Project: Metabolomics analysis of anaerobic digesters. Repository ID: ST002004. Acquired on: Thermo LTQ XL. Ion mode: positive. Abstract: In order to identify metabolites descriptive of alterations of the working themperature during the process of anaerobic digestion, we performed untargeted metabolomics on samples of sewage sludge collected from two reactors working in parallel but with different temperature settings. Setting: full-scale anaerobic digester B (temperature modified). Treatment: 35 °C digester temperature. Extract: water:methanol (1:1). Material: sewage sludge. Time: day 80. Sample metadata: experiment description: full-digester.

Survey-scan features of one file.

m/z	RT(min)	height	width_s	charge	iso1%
128.953	11.91	2.5e4	15	-	-
101.071	11.91	1.8e4	33	-	-
195.079	11.93	2.6e5	12	-	-
260.928	11.93	3.8e4	12	-	-
239.043	11.93	3.3e4	11	-	-
331.081	11.93	2.8e4	11	-	-
288.117	11.93	1.9e4	44	-	-
262.925	11.93	1.5e4	18	-	-
435.251	11.93	1.4e4	13	-	-
218.943	11.94	1.3e5	49	-	-
122.964	11.94	9.0e4	56	-	-
212.106	11.94	3.3e4	17	-	-
321.046	11.94	1.2e4	9	-	-
60.044	11.96	4.4e5	6	-	-
217.062	11.96	1.2e5	17	-	-
246.951	11.96	1.1e4	7	-	-
64.017	11.97	4.3e4	4	-	-
82.945	11.97	2.3e4	10	-	-
107.966	11.97	9.4e3	4	-	-
196.083	11.99	1.5e4	15	-	-
420.281	11.99	8.8e3	7	-	-
325.073	12.00	8.4e4	11	-	-
82.026	12.00	4.0e4	30	-	-
165.109	12.00	3.8e4	23	-	-
308.089	12.01	2.0e4	10	-	-
136.940	12.03	4.1e5	8	-	-
138.938	12.03	4.5e4	41	-	-
176.139	12.03	1.1e4	4	-	-
508.990	12.03	8.5e3	7	-	-
65.012	12.04	1.2e4	17	-	-
76.075	12.04	1.1e4	7	-	-
308.933	12.04	1.0e4	11	-	-
330.062	12.07	1.1e4	10	-	-
151.096	12.07	1.0e4	20	-	-
263.984	12.07	9.2e3	10	-	-
88.075	12.09	6.5e4	18	-	-
77.071	12.09	1.3e4	19	-	-
347.031	12.10	1.1e4	8	-	-
362.025	12.10	9.3e3	10	-	-
286.107	12.12	3.4e4	26	-	-
288.118	12.12	2.3e4	7	-	-
128.953	12.12	1.6e4	8	-	-
352.004	12.12	1.4e4	5	-	-
96.921	12.13	6.2e4	53	-	-
268.097	12.13	4.5e4	10	-	-
66.149	12.13	1.4e4	88	-	-
153.063	12.13	1.3e4	22	-	-
146.093	12.13	1.2e4	4	-	-
158.912	12.13	1.2e4	45	-	-
265.111	12.13	1.1e4	9	-	-
366.054	12.15	2.8e4	75	-	-
76.503	12.15	8.7e3	17	-	-
112.896	12.16	1.1e4	7	-	-
268.099	12.18	2.2e4	14	-	-
121.974	12.18	1.4e4	26	-	-
368.051	12.21	1.4e4	20	-	-
508.332	12.21	1.1e4	6	-	-
106.996	12.21	1.1e4	16	-	-
105.007	12.21	1.0e4	19	-	-
286.121	12.22	3.3e4	26	-	-
308.089	12.22	2.2e4	21	-	-
324.075	12.22	2.0e4	12	-	-
104.997	12.22	1.2e4	18	-	-
308.103	12.24	3.5e4	17	-	-
375.250	12.24	1.7e4	5	-	-
194.597	12.24	9.8e3	18	-	-
81.988	12.25	6.4e4	50	-	-
122.964	12.25	4.8e4	7	-	-
289.113	12.25	1.5e4	30	-	-
114.893	12.25	9.0e3	8	-	-
306.264	12.25	8.4e3	9	-	-
180.894	12.28	1.3e4	9	-	-
234.917	12.28	1.2e4	11	-	-
442.961	12.28	9.8e3	8	-	-
288.118	12.29	2.6e4	13	-	-
214.084	12.29	1.3e4	52	-	-
270.093	12.29	1.2e4	20	-	-
289.113	12.31	1.6e4	38	-	-
64.008	12.31	1.0e4	12	-	-
286.101	12.32	1.9e4	6	-	-
98.919	12.32	1.3e4	11	-	-
276.901	12.32	1.2e4	6	-	-
362.025	12.32	1.1e4	11	-	-
74.096	12.34	5.8e4	19	-	-
326.067	12.35	5.5e4	15	-	-
128.953	12.35	1.5e4	7	-	-
384.025	12.35	1.1e4	29	-	-
268.097	12.37	2.4e4	12	-	-
98.918	12.38	1.9e4	30	-	-
122.945	12.38	1.8e4	51	-	-
697.521	12.38	1.5e4	16	1	60
368.051	12.38	1.1e4	12	-	-
346.164	12.38	1.0e4	11	-	-
186.991	12.38	8.4e3	8	-	-
118.086	12.40	2.2e4	18	-	-
345.170	12.40	1.7e4	18	-	-
106.971	12.40	1.6e4	31	-	-
719.504	12.40	1.4e4	8	-	-
144.927	12.40	1.2e4	5	-	-
375.250	12.40	1.1e4	7	-	-
104.994	12.41	3.8e4	6	-	-
594.204	12.41	3.4e4	18	-	-
286.121	12.41	3.3e4	14	-	-
212.086	12.41	2.6e4	59	-	-
78.955	12.41	1.9e4	26	-	-
64.008	12.41	1.1e4	19	-	-
114.892	12.43	1.0e4	6	-	-
391.225	12.43	9.7e3	12	-	-
165.109	12.44	4.9e4	21	-	-
268.103	12.44	2.5e4	11	-	-
451.646	12.44	1.4e4	29	-	-
324.079	12.44	1.2e4	6	-	-
391.283	12.44	8.7e3	12	-	-
286.128	12.46	1.4e4	9	-	-
286.106	12.47	4.0e4	9	-	-
326.067	12.49	5.4e4	27	-	-
82.026	12.49	2.4e4	12	-	-
308.087	12.49	2.3e4	6	-	-
386.073	12.49	2.0e4	39	-	-
324.061	12.49	1.6e4	14	-	-
331.081	12.49	1.0e4	24	-	-
325.073	12.50	9.0e4	41	-	-
360.958	12.50	3.7e4	64	-	-
382.028	12.50	2.8e4	21	-	-
611.172	12.50	1.3e4	16	-	-
459.634	12.50	1.2e4	10	-	-
362.026	12.50	1.2e4	23	-	-
170.128	12.51	2.9e4	11	-	-
222.152	12.51	1.5e4	21	-	-
165.013	12.53	2.3e5	20	-	-
140.068	12.53	1.3e4	4	-	-
402.047	12.53	1.1e4	9	-	-
178.924	12.53	9.9e3	17	-	-
165.109	12.54	4.7e4	4	-	-
144.927	12.54	1.9e4	10	-	-
459.137	12.54	1.6e4	23	-	-
458.348	12.54	1.5e4	9	-	-
473.338	12.54	1.3e4	4	-	-
128.953	12.54	1.1e4	12	-	-
234.917	12.54	1.1e4	7	-	-
285.974	12.54	8.6e3	20	-	-
346.163	12.56	1.5e4	6	-	-
180.894	12.56	9.6e3	11	-	-
242.961	12.56	8.7e3	6	-	-
324.076	12.57	1.7e4	21	-	-
142.938	12.57	1.1e4	19	-	-
194.601	12.57	8.5e3	12	-	-
308.101	12.59	3.6e4	7	-	-
601.188	12.59	1.3e4	25	-	-
286.125	12.59	1.3e4	10	-	-
193.142	12.59	8.4e3	10	-	-
286.121	12.60	3.6e4	46	-	-
594.205	12.60	2.3e4	27	-	-
268.102	12.60	2.3e4	14	-	-
384.082	12.60	1.4e4	10	-	-
204.967	12.60	1.2e4	18	-	-
610.177	12.60	9.8e3	24	-	-
117.113	12.60	9.5e3	13	-	-
612.357	12.60	9.3e3	5	-	-
341.023	12.60	8.5e3	12	-	-
288.110	12.62	1.4e5	111	-	-
286.108	12.62	3.2e4	10	-	-
419.278	12.62	3.0e4	8	-	-
80.948	12.63	3.2e4	22	-	-
308.088	12.63	2.7e4	14	-	-
473.341	12.63	1.5e4	5	-	-
593.703	12.63	1.0e4	7	-	-
121.974	12.63	1.0e4	19	-	-
165.109	12.65	5.2e4	12	-	-
345.170	12.65	3.3e4	27	-	-
368.051	12.65	1.4e4	12	-	-
382.949	12.66	8.7e3	6	-	-
378.321	12.68	8.5e3	8	-	-
65.019	12.69	3.9e4	34	-	-
568.332	12.69	1.1e4	16	-	-
114.893	12.72	8.9e3	12	-	-
344.167	12.74	2.4e5	46	-	-
450.649	12.74	5.1e4	31	-	-
364.091	12.74	2.7e4	57	-	-
261.131	12.74	1.4e4	11	-	-
208.044	12.74	8.5e3	9	-	-
80.993	12.75	2.2e4	8	-	-
162.951	12.75	9.9e3	5	-	-
384.025	12.77	1.1e4	12	-	-
268.103	12.78	2.9e4	12	-	-
112.895	12.78	2.3e4	47	-	-
464.306	12.78	1.6e4	16	-	-
508.331	12.78	1.2e4	13	-	-
207.159	12.78	1.0e4	7	-	-
242.087	12.78	1.0e4	4	-	-
178.925	12.78	8.2e3	12	-	-
268.097	12.80	4.5e4	5	-	-
170.128	12.80	3.9e4	55	-	-
458.635	12.80	3.3e4	5	1	36
98.919	12.80	1.7e4	19	-	-
146.093	12.80	1.6e4	16	-	-
199.180	12.80	1.0e4	5	-	-
240.015	12.80	9.1e3	14	-	-
325.073	12.81	7.9e4	7	-	-
286.107	12.81	3.5e4	28	-	-
286.121	12.81	3.2e4	39	-	-
60.063	12.81	2.3e4	20	-	-
82.026	12.81	2.2e4	33	-	-
308.104	12.81	1.8e4	23	-	-
308.089	12.81	1.4e4	20	-	-
480.279	12.81	9.0e3	20	-	-
164.107	12.82	2.7e4	4	-	-
324.062	12.82	1.1e4	15	-	-
428.055	12.84	8.6e3	5	-	-
164.103	12.85	1.0e4	22	-	-
118.086	12.87	2.9e4	4	-	-
164.112	12.87	2.1e4	12	-	-
268.082	12.87	1.1e4	6	-	-
286.099	12.87	1.0e4	20	-	-
287.117	12.88	2.3e5	34	-	-
326.068	12.88	6.1e4	22	-	-
96.921	12.88	5.6e4	29	-	-
286.129	12.88	1.6e4	22	-	-
306.264	12.88	9.8e3	11	-	-
325.073	12.90	7.3e4	35	-	-
311.095	12.90	1.7e4	12	-	-
308.087	12.90	1.3e4	12	-	-
165.109	12.91	7.1e4	12	-	-
324.076	12.91	1.4e4	20	-	-
524.304	12.91	1.2e4	6	-	-
120.969	12.91	1.1e4	15	-	-
368.051	12.91	8.4e3	13	-	-
449.216	12.93	2.2e4	55	-	-
305.157	12.93	1.3e4	27	-	-
288.203	12.93	1.0e4	14	-	-
183.047	12.93	9.6e3	7	-	-
327.071	12.93	8.9e3	8	-	-
60.063	12.94	2.1e4	13	-	-
179.035	12.96	1.8e4	82	-	-
261.131	12.96	1.2e4	12	-	-
402.047	12.97	1.1e4	20	-	-
158.985	12.99	8.7e3	5	-	-
289.113	13.00	1.4e4	43	-	-
79.991	13.00	1.1e4	6	-	-
166.114	13.00	9.3e3	13	-	-
118.086	13.02	2.1e4	5	-	-
206.046	13.02	1.9e4	27	-	-
508.331	13.02	9.6e3	6	-	-
308.104	13.05	1.2e4	6	-	-
151.096	13.05	1.2e4	12	-	-
524.306	13.05	1.1e4	13	-	-
384.025	13.08	9.0e3	12	-	-
391.224	13.08	8.6e3	9	-	-
420.280	13.08	8.3e3	12	-	-
326.068	13.09	4.9e4	16	-	-
274.274	13.09	1.3e4	11	-	-
546.399	13.09	1.3e4	12	-	-
194.605	13.09	9.8e3	20	-	-
243.287	13.09	9.0e3	11	-	-
325.050	13.09	8.1e3	16	-	-
208.044	13.11	1.0e4	20	-	-
204.141	13.12	2.3e4	37	-	-
375.250	13.12	1.6e4	20	-	-
217.104	13.12	1.4e4	54	-	-
568.332	13.12	1.1e4	36	-	-
123.091	13.14	2.8e5	26	-	-
165.109	13.14	1.0e5	8	-	-
192.141	13.17	9.6e4	119	-	-
507.328	13.17	3.6e4	94	-	-
268.098	13.17	1.9e4	13	-	-
117.113	13.18	1.8e4	12	-	-
164.140	13.19	9.0e3	12	-	-
326.067	13.21	5.3e4	27	-	-
268.103	13.22	1.9e4	29	-	-
286.123	13.24	2.3e4	23	-	-
112.896	13.24	2.0e4	4	-	-
287.117	13.25	2.1e5	31	-	-
118.086	13.25	3.6e4	8	-	-
320.094	13.25	1.3e4	29	-	-
402.047	13.25	8.7e3	11	-	-
123.091	13.27	3.3e5	6	-	-
268.097	13.27	4.0e4	15	-	-
463.302	13.27	3.0e4	116	-	-
104.107	13.27	2.9e4	12	-	-
214.084	13.27	1.1e4	4	-	-
98.918	13.28	1.9e4	25	-	-
391.284	13.30	1.6e4	21	-	-
297.991	13.30	1.5e4	16	-	-
151.096	13.30	1.3e4	25	-	-
261.131	13.30	1.3e4	12	-	-
305.157	13.30	1.2e4	24	-	-
414.321	13.30	1.2e4	35	-	-
267.172	13.30	1.1e4	4	-	-
60.045	13.30	8.9e3	5	-	-
279.159	13.31	2.4e4	12	-	-
288.117	13.31	2.3e4	6	-	-
80.947	13.31	2.2e4	7	-	-
82.026	13.31	2.2e4	9	-	-
370.295	13.31	1.1e4	24	-	-
286.127	13.33	1.4e4	10	-	-
146.095	13.33	1.2e4	6	-	-
376.932	13.33	9.4e3	6	-	-
286.129	13.34	1.1e4	7	-	-
286.107	13.36	2.8e4	16	-	-
551.354	13.36	1.9e4	74	-	-
164.103	13.36	1.6e4	23	-	-
140.001	13.37	8.6e4	37	-	-
178.125	13.37	5.3e4	107	-	-
294.929	13.37	1.6e4	12	-	-
204.141	13.39	1.6e4	6	-	-
165.109	13.40	1.0e5	16	-	-
567.328	13.42	3.1e4	19	-	-
269.966	13.42	1.1e4	26	-	-
112.895	13.43	3.7e4	20	-	-
288.117	13.43	1.6e4	14	-	-
267.968	13.43	1.3e4	39	-	-
123.091	13.45	3.5e5	8	-	-
88.075	13.45	9.1e4	102	-	-
105.042	13.45	6.6e4	39	-	-
419.276	13.45	3.2e4	61	-	-
269.098	13.45	1.1e4	5	-	-
136.940	13.46	4.2e5	15	-	-
176.139	13.46	3.5e4	48	-	-
284.085	13.46	1.8e4	34	-	-
162.008	13.46	1.3e4	25	-	-
204.016	13.46	1.1e4	30	-	-
130.158	13.48	8.2e4	66	-	-
217.104	13.48	1.1e4	27	-	-
96.921	13.49	5.8e4	12	-	-
124.095	13.49	1.3e4	12	-	-
82.026	13.50	1.6e4	8	-	-
274.274	13.50	1.1e4	21	-	-
234.917	13.50	1.1e4	25	-	-
74.096	13.52	1.2e5	107	-	-
80.948	13.52	1.7e4	19	-	-
112.895	13.53	4.4e4	15	-	-
524.306	13.53	1.3e4	10	-	-
480.280	13.53	1.3e4	12	-	-
250.941	13.53	1.1e4	14	-	-
60.045	13.55	1.1e4	12	-	-
260.044	13.56	2.3e4	33	-	-
158.996	13.58	6.6e4	27	-	-
81.987	13.58	6.5e4	55	-	-
309.098	13.58	4.2e4	13	-	-
158.912	13.58	9.9e3	8	-	-
243.287	13.58	8.1e3	9	-	-
123.091	13.59	3.9e5	7	-	-
165.109	13.59	1.6e5	12	-	-
140.001	13.59	1.3e5	17	-	-
325.073	13.59	4.9e4	15	-	-
286.083	13.59	1.4e4	13	-	-
612.358	13.59	1.1e4	12	-	-
220.021	13.59	8.4e3	5	-	-
199.180	13.61	1.0e4	14	-	-
124.086	13.61	8.2e3	9	-	-
164.106	13.62	6.8e4	5	-	-
118.086	13.62	4.9e4	26	-	-
64.015	13.62	2.9e4	9	-	-
286.106	13.62	2.4e4	19	-	-
114.892	13.64	1.1e4	51	-	-
286.108	13.65	2.1e4	12	-	-
82.026	13.65	1.6e4	8	-	-
402.027	13.65	9.5e3	8	-	-
158.996	13.67	1.4e5	4	-	-
326.068	13.67	2.7e4	6	-	-
309.098	13.67	2.5e4	17	-	-
166.113	13.67	1.0e4	36	-	-
400.029	13.67	8.6e3	9	-	-
181.028	13.68	2.6e5	17	-	-
273.167	13.70	1.1e4	6	-	-
294.929	13.71	4.8e4	43	-	-
200.019	13.71	4.0e4	12	-	-
269.966	13.71	1.2e4	18	-	-
242.003	13.71	1.1e4	24	-	-
164.122	13.71	9.0e3	5	-	-
222.005	13.73	1.1e5	40	-	-
131.117	13.73	8.8e4	15	-	-
241.528	13.73	2.4e4	12	-	-
376.933	13.73	1.2e4	18	-	-
301.984	13.73	1.0e4	27	-	-
301.008	13.73	9.5e3	11	-	-
568.332	13.73	8.3e3	11	-	-
164.096	13.73	8.1e3	11	-	-
199.039	13.74	2.8e5	5	-	-
278.955	13.74	9.6e4	53	-	-
98.975	13.74	2.7e4	13	-	-
77.071	13.74	2.3e4	26	-	-
282.013	13.74	1.3e4	9	-	-
146.099	13.74	9.7e3	4	-	-
257.968	13.74	9.6e3	29	-	-
221.022	13.76	8.2e3	4	-	-
158.012	13.77	2.5e5	17	-	-
338.967	13.77	1.5e5	51	-	-
200.018	13.77	4.7e4	6	-	-
183.047	13.77	3.2e4	10	-	-
158.984	13.77	1.9e4	8	-	-
164.098	13.77	1.7e4	14	-	-
191.022	13.77	1.1e4	22	-	-
98.975	13.79	3.8e4	15	-	-
164.116	13.79	2.6e4	5	-	-
572.941	13.79	1.3e4	8	-	-
199.941	13.79	1.0e4	25	-	-
398.988	13.79	8.5e3	8	-	-
81.520	13.80	1.7e4	12	-	-
197.960	13.80	1.4e4	19	-	-
